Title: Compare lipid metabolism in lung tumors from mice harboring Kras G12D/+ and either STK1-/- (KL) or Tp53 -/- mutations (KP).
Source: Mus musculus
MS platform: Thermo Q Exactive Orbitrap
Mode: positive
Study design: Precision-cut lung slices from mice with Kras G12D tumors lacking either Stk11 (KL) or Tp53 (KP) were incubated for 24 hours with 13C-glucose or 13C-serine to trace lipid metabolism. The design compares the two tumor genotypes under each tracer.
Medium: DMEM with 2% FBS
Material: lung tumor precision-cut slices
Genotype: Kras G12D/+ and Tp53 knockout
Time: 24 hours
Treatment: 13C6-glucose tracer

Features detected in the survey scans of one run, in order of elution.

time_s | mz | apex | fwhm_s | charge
713 | 1481.125 | 8.2e6 | 5 | 1
713 | 1576.173 | 2.6e6 | 5 | 1
713 | 694.555 | 2.4e6 | 4 | 1
713 | 697.566 | 1.5e6 | 4 | -
713 | 1491.164 | 8.3e5 | 4 | 1
713 | 1535.133 | 8.1e5 | 4 | 1
713 | 1525.095 | 8.0e6 | 6 | 1
713 | 1479.117 | 5.8e6 | 5 | -
713 | 698.569 | 3.6e6 | 5 | 1
713 | 1580.185 | 2.7e6 | 5 | 1
713 | 1547.088 | 2.3e6 | 5 | -
713 | 750.557 | 1.2e6 | 5 | -
714 | 1448.106 | 4.3e6 | 5 | 1
714 | 800.629 | 3.8e6 | 6 | 1
714 | 623.503 | 7.9e5 | 9 | -
714 | 1452.117 | 3.9e6 | 10 | 1
714 | 1528.108 | 3.7e6 | 7 | -
714 | 696.562 | 3.1e6 | 5 | -
714 | 1512.137 | 1.5e6 | 7 | 1
715 | 772.527 | 5.6e6 | 8 | 1
715 | 1522.084 | 5.3e6 | 6 | 1
715 | 753.566 | 3.8e6 | 6 | -
715 | 816.590 | 2.0e6 | 8 | -
715 | 702.583 | 1.8e6 | 5 | -
715 | 1461.153 | 1.2e6 | 6 | -
715 | 1489.149 | 1.1e6 | 6 | -
715 | 1463.155 | 1.1e6 | 8 | -
715 | 1538.204 | 9.4e5 | 5 | -
715 | 752.562 | 3.3e6 | 6 | -
715 | 1483.049 | 1.9e6 | 7 | -
716 | 1477.094 | 6.7e6 | 5 | 1
716 | 1474.082 | 5.9e6 | 5 | 1
716 | 599.503 | 2.8e6 | 6 | -
716 | 1480.037 | 2.4e6 | 4 | 1
716 | 749.553 | 1.7e6 | 6 | -
716 | 1283.819 | 1.0e6 | 4 | -
716 | 723.546 | 1.0e6 | 3 | -
716 | 1615.150 | 9.7e5 | 6 | -
716 | 1456.037 | 4.0e6 | 4 | 1
716 | 755.575 | 3.2e6 | 6 | 1
716 | 729.567 | 3.1e6 | 6 | -
716 | 781.556 | 3.0e6 | 11 | -
716 | 726.556 | 1.6e6 | 5 | -
716 | 845.637 | 1.2e6 | 4 | -
716 | 1462.157 | 1.1e6 | 4 | -
716 | 724.550 | 1.0e6 | 6 | -
716 | 748.549 | 9.6e5 | 5 | -
717 | 1450.119 | 4.9e6 | 6 | 1
717 | 575.503 | 3.4e6 | 6 | 1
717 | 1454.135 | 3.3e6 | 5 | 1
717 | 842.626 | 3.1e6 | 4 | 1
717 | 754.573 | 3.0e6 | 7 | -
717 | 703.595 | 2.6e6 | 5 | -
717 | 701.590 | 2.4e6 | 5 | -
717 | 697.576 | 1.9e6 | 6 | -
717 | 728.562 | 1.9e6 | 7 | -
717 | 1435.048 | 1.3e6 | 3 | -
717 | 882.601 | 1.3e6 | 6 | 1
717 | 1573.110 | 1.0e6 | 3 | -
717 | 707.596 | 8.4e5 | 7 | -
717 | 751.561 | 2.5e6 | 6 | -
717 | 710.512 | 2.3e6 | 6 | 1
717 | 704.599 | 2.2e6 | 4 | 1
717 | 727.559 | 2.2e6 | 6 | -
717 | 725.553 | 1.6e6 | 8 | -
717 | 1432.038 | 1.4e6 | 3 | 1
717 | 814.559 | 1.4e6 | 9 | -
717 | 800.579 | 1.3e6 | 4 | -
717 | 1484.053 | 1.3e6 | 8 | -
717 | 781.621 | 1.1e6 | 8 | -
717 | 739.509 | 1.1e6 | 3 | -
717 | 600.507 | 1.0e6 | 7 | -
717 | 1461.056 | 9.6e5 | 2 | -
718 | 702.593 | 3.4e6 | 5 | -
718 | 700.587 | 3.2e6 | 4 | -
718 | 731.574 | 2.9e6 | 5 | -
718 | 698.580 | 2.7e6 | 5 | 1
718 | 1548.100 | 2.0e6 | 7 | -
718 | 1505.134 | 1.9e6 | 4 | -
718 | 648.496 | 1.4e6 | 5 | -
718 | 738.505 | 1.3e6 | 5 | -
718 | 1511.164 | 1.1e6 | 4 | -
718 | 1533.100 | 8.8e5 | 3 | -
718 | 1552.114 | 2.7e6 | 5 | -
718 | 1507.139 | 2.7e6 | 5 | 1
718 | 730.572 | 2.6e6 | 7 | -
718 | 821.629 | 1.8e6 | 6 | -
718 | 750.533 | 1.3e6 | 5 | -
718 | 726.534 | 1.3e6 | 4 | -
719 | 793.591 | 7.2e6 | 6 | 1
719 | 1619.172 | 3.7e6 | 4 | 1
719 | 1616.161 | 1.8e6 | 6 | 1
719 | 833.781 | 1.7e6 | 7 | 1
719 | 823.635 | 1.5e6 | 5 | -
719 | 833.638 | 1.3e6 | 4 | -
719 | 817.614 | 1.2e6 | 6 | 1
719 | 1506.052 | 1.0e6 | 5 | 1
719 | 1595.171 | 7.6e6 | 5 | 1
719 | 768.589 | 5.7e6 | 6 | -
719 | 1477.136 | 2.8e6 | 7 | -
